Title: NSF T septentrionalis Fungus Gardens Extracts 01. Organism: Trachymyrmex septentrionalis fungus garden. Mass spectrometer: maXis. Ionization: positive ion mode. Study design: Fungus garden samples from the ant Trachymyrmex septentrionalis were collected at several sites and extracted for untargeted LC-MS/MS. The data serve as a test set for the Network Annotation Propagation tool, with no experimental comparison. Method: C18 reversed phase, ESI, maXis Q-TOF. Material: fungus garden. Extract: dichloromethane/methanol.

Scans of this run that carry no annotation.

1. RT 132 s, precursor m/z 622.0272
strong (>30%): 622.035
medium (5-30%): 238.111 268.996 283.057 295.039 319.037 324.051 333.046 357.037 367.139 377.110 391.012 397.111 408.102 409.077 425.517 432.987 450.229 475.985 522.212 540.006 587.156

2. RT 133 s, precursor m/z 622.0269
strong (>30%): 622.028
medium (5-30%): 276.072 282.948 287.056 322.039 330.085 331.948 341.156 346.958 355.091 367.980 380.992 392.031 394.883 443.182 447.050 477.979 486.052 498.029 540.029 558.028 602.056

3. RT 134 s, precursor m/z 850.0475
strong (>30%): 808.006
medium (5-30%): 227.127 263.124 309.125 351.113 381.124 471.952 505.815 528.052 536.047 551.860 564.128 567.007 568.409 586.509 638.962 642.565 643.917 646.828 660.115 802.005 808.996

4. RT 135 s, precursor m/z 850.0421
strong (>30%): 808.000
medium (5-30%): 321.133 340.908 349.085 408.087 417.013 476.026 500.040 505.007 527.478 583.149 611.080 621.305 635.169 639.206 645.079 667.134 675.973 702.964 807.892 808.996 848.351

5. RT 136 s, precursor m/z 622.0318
strong (>30%): 539.999 622.028
medium (5-30%): 241.117 285.108 287.958 308.085 342.006 354.927 371.058 383.164 391.975 409.141 411.155 413.986 435.977 472.145 526.012 531.240 541.020 561.565 604.145 605.202

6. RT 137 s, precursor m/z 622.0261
strong (>30%): 622.028
medium (5-30%): 183.069 214.068 217.093 255.083 267.123 272.943 274.902 335.751 337.120 347.023 376.105 393.913 393.983 395.971 405.048 410.098 415.991 424.501 430.048 478.945 540.034

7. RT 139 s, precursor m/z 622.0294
strong (>30%): 622.029
medium (5-30%): 227.061 230.023 304.072 339.215 342.162 344.173 345.094 358.113 363.187 369.073 370.845 381.198 383.131 415.114 423.066 430.507 477.986 478.459 540.011 546.931 558.035

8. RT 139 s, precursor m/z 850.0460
strong (>30%): 808.001 808.986
medium (5-30%): 254.007 288.115 290.933 404.117 437.834 467.118 496.162 499.085 528.075 552.898 574.968 583.099 608.116 651.157 665.053 668.662 675.987 691.139 704.512 811.027

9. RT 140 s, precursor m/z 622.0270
strong (>30%): 622.027
medium (5-30%): 239.137 267.125 270.090 304.064 337.100 341.160 343.180 379.097 389.058 393.978 416.954 420.380 437.264 455.974 464.990 465.022 477.992 486.317 537.010 557.902 568.979

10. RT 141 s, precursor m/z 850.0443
strong (>30%): 807.990
medium (5-30%): 244.095 326.057 474.150 479.142 492.061 516.150 546.688 565.130 592.098 597.054 625.017 631.279 659.497 675.981 686.160 689.090 725.115 748.018 758.227 809.002 817.977

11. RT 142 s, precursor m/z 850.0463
strong (>30%): 808.005
medium (5-30%): 228.047 314.065 337.105 350.033 433.078 470.115 484.087 501.133 505.889 521.134 560.480 561.775 568.567 605.790 609.660 635.618 651.683 655.992 783.174 808.295 809.029

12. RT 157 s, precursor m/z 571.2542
strong (>30%): 291.110 301.072
medium (5-30%): 228.023 229.109 250.052 275.096 290.146 292.118 293.138 293.169 294.169 295.114 295.156 296.080 300.114 300.740 302.070 302.130 349.167 357.080 390.166 399.169

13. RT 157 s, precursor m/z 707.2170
strong (>30%): 369.113 429.139
medium (5-30%): 187.051 203.053 209.044 225.093 246.046 251.091 265.039 326.129 351.101 366.096 367.214 370.141 395.134 402.041 427.255 430.142 431.143 431.187 432.130 533.105

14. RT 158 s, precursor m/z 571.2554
strong (>30%): 293.167 301.071
medium (5-30%): 216.065 249.132 270.104 276.091 291.122 291.158 293.107 295.122 295.164 302.075 307.152 327.010 329.096 338.095 344.108 352.079 401.258 411.936 553.211 568.168

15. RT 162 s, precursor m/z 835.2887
strong (>30%): 369.118 429.136
medium (5-30%): 280.166 351.102 355.086 370.116 383.061 408.043 428.285 430.141 431.155 455.120 492.184 524.682 533.182 661.136 773.954 817.349
weak (<5%): 203.101 251.094 538.197 682.082

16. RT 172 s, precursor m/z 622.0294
strong (>30%): 293.167 622.028
medium (5-30%): 189.166 266.015 270.098 279.124 291.117 301.133 323.069 336.166 351.172 355.199 358.095 369.071 379.177 394.301 395.105 418.161 477.986 504.194 540.038 547.208

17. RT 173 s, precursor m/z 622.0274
strong (>30%): 622.030
medium (5-30%): 227.163 262.085 265.137 296.123 306.166 310.026 325.165 336.135 343.177 352.030 367.169 382.110 394.150 421.187 423.074 436.040 460.110 473.156 498.098 538.301 560.183

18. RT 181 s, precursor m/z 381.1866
strong (>30%): 225.130 255.032 381.184
medium (5-30%): 185.136 191.074 192.115 201.125 213.123 215.043 217.046 233.127 235.084 239.116 262.153 263.121 281.153 301.135 303.038 309.160 325.125 363.175 379.169

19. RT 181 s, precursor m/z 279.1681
strong (>30%): 263.019
medium (5-30%): 173.085 191.085 204.003 219.026 234.053 243.055 247.024 263.066 266.009
weak (<5%): 175.107 186.104 192.117 201.024 217.010 217.158 218.046 219.086 231.084 248.002 262.127 264.053

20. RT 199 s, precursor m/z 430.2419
strong (>30%): 216.124
medium (5-30%): 184.098 191.079 192.103 193.059 197.089 197.113 198.057 201.123 217.126 233.124 291.044 305.008 315.079 339.088 365.131 369.288 375.995 391.177 412.200 415.144 430.248

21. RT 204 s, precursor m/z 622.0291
strong (>30%): 622.036
medium (5-30%): 229.158 234.088 325.180 327.084 328.187 349.170 371.136 372.655 383.214 387.106 403.113 405.157 413.119 425.152 433.699 440.091 477.984 485.133 540.014 550.296 608.207

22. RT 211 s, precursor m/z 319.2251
strong (>30%): 300.195
medium (5-30%): 173.138 181.056 196.096 199.140 210.116 211.107 213.125 219.211 223.111 225.090 235.130 239.128 243.174 245.076 258.086 265.201 299.151 300.302 301.172 301.208 302.198

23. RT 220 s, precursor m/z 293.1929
strong (>30%): 212.096 230.106 248.116 257.118
medium (5-30%): 187.081 193.126 194.085 199.110 219.141 227.139 229.086 231.106 233.080 239.107 245.105 245.151 249.115 249.127 259.135 276.112 286.113 291.156

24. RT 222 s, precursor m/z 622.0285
strong (>30%): 622.029
medium (5-30%): 257.184 275.156 279.272 286.077 315.047 325.089 330.138 335.336 342.162 387.029 391.132 402.062 407.166 435.965 471.059 473.141 492.126 519.120 540.005 573.716 590.265

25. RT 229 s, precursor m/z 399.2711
strong (>30%): 337.274
medium (5-30%): 179.106 191.114 201.132 203.107 203.136 210.104 229.187 233.120 239.145 249.119 255.178 257.129 309.130 317.169 326.049 335.183 338.147 339.193 341.143 345.165 394.038

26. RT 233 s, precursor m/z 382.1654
strong (>30%): 352.117 367.139
medium (5-30%): 177.155 181.123 193.079 211.144 213.091 225.158 229.116 239.057 246.055 253.192 268.944 280.178 293.172 294.071 317.175 319.125 323.112 331.084 353.127 353.156

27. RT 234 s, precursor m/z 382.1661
strong (>30%): 352.119 367.144
medium (5-30%): 209.086 227.118 227.144 235.090 238.087 239.100 243.132 245.062 265.139 267.134 272.137 295.087 324.120 334.061 344.143 349.209 353.127 362.197 368.143 380.114

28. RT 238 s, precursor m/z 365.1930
strong (>30%): 320.092 336.088 350.102 351.112
medium (5-30%): 173.132 182.114 222.130 241.123 243.112 259.091 275.160 279.091 301.176 304.109 305.167 310.188 321.091 322.112 329.171 334.116 351.208 353.159

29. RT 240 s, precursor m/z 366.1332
strong (>30%): 320.090 336.086 351.106 366.129
medium (5-30%): 185.135 189.167 199.152 209.131 227.173 243.140 283.167 292.098 303.193 318.090 321.096 322.102 323.108 334.111 337.107 352.108 353.108 353.161

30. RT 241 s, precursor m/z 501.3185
strong (>30%): 178.081 187.147 199.103 201.128 201.165 205.120 216.145 235.151 236.109 245.120 281.154 285.187 317.161 352.209 421.277 447.293 465.194 468.297 481.279 483.308 499.295 501.318

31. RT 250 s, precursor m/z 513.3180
strong (>30%): 513.318
medium (5-30%): 191.144 197.153 199.147 211.145 238.184 249.098 261.106 263.174 293.189 315.147 335.225 349.223 359.175 396.728 397.167 413.243 438.182 467.278 479.250 497.278 511.313

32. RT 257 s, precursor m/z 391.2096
strong (>30%): 373.190 391.215
medium (5-30%): 189.093 208.010 220.147 227.093 229.158 241.156 247.149 255.211 263.174 268.069 275.060 289.126 301.092 307.199 327.180 339.081 362.197 372.178 374.028 389.250

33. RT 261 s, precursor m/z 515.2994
strong (>30%): 187.110 319.187 455.269 471.304 481.292 513.311
medium (5-30%): 185.097 188.119 217.157 219.132 225.125 256.313 261.145 279.171 286.194 305.055 321.194 381.225 453.293 473.323 482.265 497.291

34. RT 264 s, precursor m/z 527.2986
strong (>30%): 467.283 469.261 470.269 527.292
medium (5-30%): 177.144 181.085 216.148 255.180 285.155 292.238 299.149 325.104 371.180 378.701 385.187 413.256 421.223 426.158 464.275 491.277 507.217 513.206

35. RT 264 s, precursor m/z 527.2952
strong (>30%): 469.259 527.297
medium (5-30%): 220.124 265.084 267.082 295.152 317.126 345.248 348.178 352.198 375.177 440.968 454.296 455.349 463.264 467.241 470.256 496.270 511.294 524.326 525.272 525.312

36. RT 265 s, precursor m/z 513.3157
strong (>30%): 513.313
medium (5-30%): 191.107 199.120 215.146 217.082 251.137 262.078 265.033 267.217 286.193 296.137 311.131 333.088 333.198 367.273 369.061 421.338 438.158 451.316 453.264 497.232 511.307

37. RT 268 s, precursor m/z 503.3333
strong (>30%): 185.132 199.147 215.148 259.163 309.186 327.197 439.283 455.312 457.294 465.299 467.319 483.309 485.296 501.320 503.328
medium (5-30%): 217.163 249.156 251.161 252.108 285.186 301.180 468.319

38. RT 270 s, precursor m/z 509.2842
strong (>30%): 509.287
medium (5-30%): 185.135 227.116 228.138 269.153 283.172 289.137 300.122 301.215 312.201 355.237 363.128 370.147 376.179 432.243 436.290 437.300 451.251 452.236 453.251 492.283 506.239

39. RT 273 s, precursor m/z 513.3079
strong (>30%): 175.115 197.011 205.127 218.113 249.163 263.132 264.972 280.130 284.069 286.133 299.259 303.125 346.197 359.228 368.205 387.225 423.253 433.269 457.249 478.253 511.269 511.319

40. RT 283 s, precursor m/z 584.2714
strong (>30%): 193.086
medium (5-30%): 178.062 194.112 207.097 209.156 236.148 245.188 256.071 279.171 307.129 357.239 387.091 395.211 401.217 405.658 430.193 447.139 464.220 475.300 482.288 581.292 582.351

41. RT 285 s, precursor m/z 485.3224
strong (>30%): 187.147 205.157 219.141 225.125 229.157 253.194 277.061 277.174 291.198 333.223 343.222 343.253 379.266 441.290 452.288 467.296 469.328 471.246 485.328
medium (5-30%): 247.186 386.183 468.265

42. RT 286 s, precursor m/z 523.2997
strong (>30%): 523.299
medium (5-30%): 178.102 188.118 229.119 245.085 247.160 255.213 263.053 266.164 267.085 269.190 289.192 299.074 340.165 367.268 372.138 436.241 436.759 464.306 481.293 506.302 521.312

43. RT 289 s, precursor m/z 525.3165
strong (>30%): 523.298 525.316
medium (5-30%): 197.150 204.088 210.115 217.151 249.147 283.165 290.153 303.126 303.193 321.168 350.198 355.230 367.237 435.280 444.326 445.285 476.767 509.229 509.265 509.295

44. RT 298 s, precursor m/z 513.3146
strong (>30%): 511.293 513.321
medium (5-30%): 187.113 233.209 285.189 305.038 327.175 339.243 355.183 379.062 387.212 401.287 403.267 410.075 421.321 439.285 455.276 455.310 477.295 495.275 497.282 511.341

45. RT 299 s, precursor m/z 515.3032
strong (>30%): 513.315 515.297
medium (5-30%): 202.095 221.114 235.165 253.169 257.117 285.100 286.203 351.210 353.190 383.236 395.250 409.244 419.717 423.284 449.234 451.290 453.294 483.303 495.278 498.287

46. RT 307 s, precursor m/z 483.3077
strong (>30%): 172.132 301.175 319.189 320.187
medium (5-30%): 187.149 189.091 189.129 199.075 204.146 205.152 215.102 227.112 261.163 269.158 320.100 323.199 329.179 414.246 433.292 467.297 475.152 483.303

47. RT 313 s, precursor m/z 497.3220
strong (>30%): 497.322
medium (5-30%): 187.153 195.063 200.167 201.090 211.111 231.139 233.115 239.134 246.156 255.169 305.185 320.252 395.303 418.286 423.305 451.285 483.313
weak (<5%): 265.138 303.131 412.204 434.290

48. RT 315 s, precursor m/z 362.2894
strong (>30%): 255.215 256.208 301.215
medium (5-30%): 170.091 171.115 173.141 199.149 211.140 213.166 221.119 227.103 227.166 254.144 267.173 277.102 280.120 283.127 286.190 302.222 310.957 353.681 360.193

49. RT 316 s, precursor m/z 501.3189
strong (>30%): 499.337 501.314
medium (5-30%): 201.129 212.072 244.181 245.140 300.914 339.153 374.325 393.273 395.300 403.302 441.292 457.320 465.297 467.336 475.013 481.307 481.519 485.339 499.295 499.418

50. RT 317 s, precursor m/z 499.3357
strong (>30%): 499.337
medium (5-30%): 173.093 187.076 203.137 211.119 218.051 219.137 259.166 293.191 385.193 389.283 407.286 411.292 435.282 437.270 454.283 465.260 465.295 467.314 481.291 483.312 497.291

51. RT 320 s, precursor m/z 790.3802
strong (>30%): 267.123 387.178 388.185 409.162
medium (5-30%): 268.126 369.174
weak (<5%): 189.041 207.104 215.071 250.114 263.138 274.191 281.100 389.185 401.260 403.304 404.204 410.156 435.317 480.277 509.314 525.784

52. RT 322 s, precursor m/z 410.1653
strong (>30%): 410.166
medium (5-30%): 186.049 230.153 233.187 239.181 244.046 278.202 289.103 290.174 301.185 309.215 317.076 321.205 323.261 333.180 337.146 361.156 394.306
weak (<5%): 349.141 351.239 367.188 378.200

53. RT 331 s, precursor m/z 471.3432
strong (>30%): 471.344
medium (5-30%): 173.131 201.231 208.129 219.175 223.201 229.082 233.157 234.190 239.147 240.121 253.193 267.132 299.199 323.172 340.227 364.666 389.280 435.332 451.316 453.330 455.313

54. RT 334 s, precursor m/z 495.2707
strong (>30%): 387.219 495.273
medium (5-30%): 205.098 209.090 239.137 243.144 244.137 269.150 273.190 279.178 299.196 313.199 321.188 331.153 339.211 366.192 379.298 387.132 394.302 405.277 475.291 493.315

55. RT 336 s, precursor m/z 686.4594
strong (>30%): 201.162 351.215 357.207
medium (5-30%): 202.161 209.081 210.140 265.107 271.201 272.192 308.119 317.216 318.220 334.238 334.297 349.200 353.234 355.186 361.161 365.220 553.242 614.316 684.366

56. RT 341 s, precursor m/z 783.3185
strong (>30%): 783.321
medium (5-30%): 395.130 589.231 621.267 622.263 753.300
weak (<5%): 189.161 197.098 198.102 251.149 315.237 453.348 469.240 514.828 558.211 562.193 571.337 575.208 590.230 626.267 721.315 781.319

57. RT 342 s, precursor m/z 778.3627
strong (>30%): 193.085 195.103
medium (5-30%): 181.086 196.108 199.117 221.119 294.292 305.053 337.204 499.239 621.266 634.219 675.257 721.309
weak (<5%): 187.149 201.168 269.137 308.041 457.255 471.286 475.884 492.976

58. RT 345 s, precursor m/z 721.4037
strong (>30%): 333.205 335.222 409.177
medium (5-30%): 231.138 331.136 334.214 335.268 336.228 344.163 349.198 357.206 367.228 388.206 410.185 445.172 460.196 460.242 481.013 559.084 627.320 642.233 702.421

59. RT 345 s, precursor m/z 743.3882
strong (>30%): 409.174
medium (5-30%): 209.134 210.037 221.009 224.967 345.162 357.201 363.262 365.239 387.199 410.177 411.211 434.262 453.182 484.244 506.321 587.364 608.150 627.032 641.245 684.241 741.386

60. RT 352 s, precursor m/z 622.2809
strong (>30%): 382.204 502.240 562.263 622.278
medium (5-30%): 213.091 213.177 240.138 240.172 252.186 272.183 275.201 335.223 361.201 437.191 442.215 455.348 480.211 511.234 540.007 549.070 563.269 564.266

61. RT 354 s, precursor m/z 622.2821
strong (>30%): 502.238 562.263
medium (5-30%): 225.153 240.169 246.158 256.217 298.817 303.226 316.174 345.187 360.165 381.310 405.251 442.216 443.314 447.104 456.269 503.239 539.991 563.267 564.262 565.289

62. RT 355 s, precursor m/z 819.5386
strong (>30%): 335.220 507.306
medium (5-30%): 336.226 486.328 508.307 509.319
weak (<5%): 279.225 292.903 328.220 341.208 365.975 438.160 438.183 487.312 509.219 510.332 558.236 573.302 619.357 759.592 761.302 804.455

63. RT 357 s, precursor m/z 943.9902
strong (>30%): 335.218 943.989
medium (5-30%): 237.192 243.136 245.113 352.165 400.130 437.350 455.268 462.325 530.143 554.187 625.373 629.289 696.243 747.834 804.383 826.970 886.812 889.744 893.393 924.450
